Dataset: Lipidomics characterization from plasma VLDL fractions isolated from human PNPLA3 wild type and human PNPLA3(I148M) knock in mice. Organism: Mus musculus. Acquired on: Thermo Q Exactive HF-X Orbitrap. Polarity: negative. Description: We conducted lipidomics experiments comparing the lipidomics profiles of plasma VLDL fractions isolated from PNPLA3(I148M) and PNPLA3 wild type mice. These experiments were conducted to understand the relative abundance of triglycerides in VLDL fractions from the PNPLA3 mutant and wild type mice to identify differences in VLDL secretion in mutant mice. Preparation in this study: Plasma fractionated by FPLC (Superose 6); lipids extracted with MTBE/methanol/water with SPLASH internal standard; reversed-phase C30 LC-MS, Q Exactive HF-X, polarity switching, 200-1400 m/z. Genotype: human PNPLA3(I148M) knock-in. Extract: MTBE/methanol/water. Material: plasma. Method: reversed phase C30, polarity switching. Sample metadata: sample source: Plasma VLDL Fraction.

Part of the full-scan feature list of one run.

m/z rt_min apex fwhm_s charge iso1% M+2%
440.4194 23.05 9.7e4 12 - - -
727.5998 23.05 9.1e4 9 - - -
466.9447 23.05 9.0e4 20 - - -
250.1603 23.05 8.0e4 5 - - -
247.0940 23.07 1.1e5 47 - - -
508.8939 23.07 7.8e4 10 - - -
255.1097 23.07 7.7e4 19 - - -
557.5035 23.07 6.9e4 13 - - -
403.1585 23.07 6.6e4 11 - - -
427.1564 23.07 5.8e4 5 - - -
224.9326 23.10 1.7e5 19 - - -
719.5869 23.10 9.6e4 12 - - -
239.1291 23.10 6.3e4 6 - - -
510.8820 23.11 1.1e5 23 - - -
266.9105 23.11 8.6e4 11 - - -
752.7216 23.13 1.3e5 22 - - -
586.8382 23.13 1.1e5 39 - - -
780.7532 23.13 1.0e5 15 - - -
331.1127 23.13 8.2e4 13 - - -
202.9178 23.13 8.1e4 21 - - -
529.4727 23.13 7.0e4 9 - - -
378.9186 23.14 1.0e5 11 - - -
265.1476 23.14 1.0e5 12 - - -
570.8900 23.14 9.3e4 24 - - -
344.0909 23.14 8.9e4 14 - - -
243.1026 23.14 8.3e4 7 - - -
400.1089 23.14 7.4e4 9 - - -
598.5479 23.14 6.9e4 8 - - -
469.9138 23.14 5.5e4 11 - - -
572.8879 23.16 9.0e4 13 - - -
756.9452 23.17 1.0e5 8 - - -
317.9656 23.17 9.7e4 5 - - -
793.6301 23.18 1.3e5 6 - - -
286.1162 23.18 1.1e5 8 - - -
705.7153 23.18 7.7e4 6 - - -
578.8694 23.20 1.0e5 18 - - -
426.4039 23.20 6.8e4 15 - - -
385.1346 23.21 1.0e5 5 - - -
492.8562 23.21 1.0e5 26 - - -
588.8349 23.21 9.4e4 6 - - -
208.0724 23.21 8.7e4 11 - - -
264.0948 23.21 8.5e4 8 - - -
357.1159 23.23 1.3e5 8 - - -
579.5725 23.23 1.1e5 16 - - -
426.9511 23.23 1.1e5 13 - - -
243.1173 23.23 8.8e4 11 - - -
427.1564 23.23 8.8e4 4 - - -
208.0493 23.23 8.5e4 11 - - -
504.8763 23.23 7.3e4 13 - - -
510.4971 23.23 6.2e4 9 - - -
294.9535 23.24 8.6e4 8 - - -
745.5759 23.24 8.4e4 7 - - -
428.1014 23.26 1.2e5 8 - - -
525.4711 23.26 9.6e4 16 - - -
333.9384 23.26 8.9e4 19 - - -
230.0415 23.26 8.8e4 16 - - -
466.9445 23.26 8.1e4 27 - - -
267.0105 23.26 6.9e4 8 - - -
468.4508 23.27 1.0e5 25 - - -
570.5173 23.27 7.9e4 18 - - -
249.0231 23.29 1.1e5 7 - - -
529.4714 23.29 7.9e4 9 - - -
752.7215 23.30 1.3e5 7 - - -
556.8717 23.30 7.5e4 15 - - -
361.1485 23.30 7.5e4 20 - - -
514.9214 23.32 1.1e5 54 - - -
344.0906 23.33 9.2e4 10 - - -
565.5571 23.35 1.1e5 27 - - -
253.0890 23.35 1.0e5 15 - - -
293.1030 23.35 9.6e4 7 - - -
362.8760 23.35 8.7e4 15 - - -
301.5260 23.35 7.7e4 10 - - -
501.4412 23.35 6.5e4 9 - - -
315.0819 23.36 1.2e5 47 - - -
852.9641 23.36 9.8e4 17 - - -
264.9344 23.36 8.4e4 18 - - -
229.1080 23.36 6.4e4 9 - - -
838.9487 23.38 1.3e5 34 - - -
269.1399 23.38 1.2e5 13 - - -
250.1601 23.38 1.0e5 33 - - -
494.9708 23.38 9.3e4 9 - - -
607.6039 23.38 8.1e4 15 - - -
854.9610 23.38 6.3e4 9 - - -
346.8720 23.39 1.9e5 11 - - -
278.1109 23.39 1.5e5 62 - - -
348.8699 23.39 1.5e5 18 - - -
241.0945 23.39 1.3e5 62 - - -
317.9655 23.39 1.2e5 11 - - -
663.6672 23.39 1.0e5 8 - - -
653.6088 23.39 9.9e4 12 - - -
440.4191 23.39 7.9e4 14 - - -
507.8763 23.39 6.6e4 5 - - -
486.4231 23.41 1.1e5 12 - - -
225.8970 23.41 1.1e5 16 - - -
249.2138 23.42 1.0e5 9 - - -
264.0946 23.42 8.0e4 7 - - -
864.8457 23.42 7.1e4 10 - - -
623.5988 23.42 6.8e4 15 - - -
625.5769 23.44 1.2e5 75 - - -
384.0837 23.45 1.2e5 33 - - -
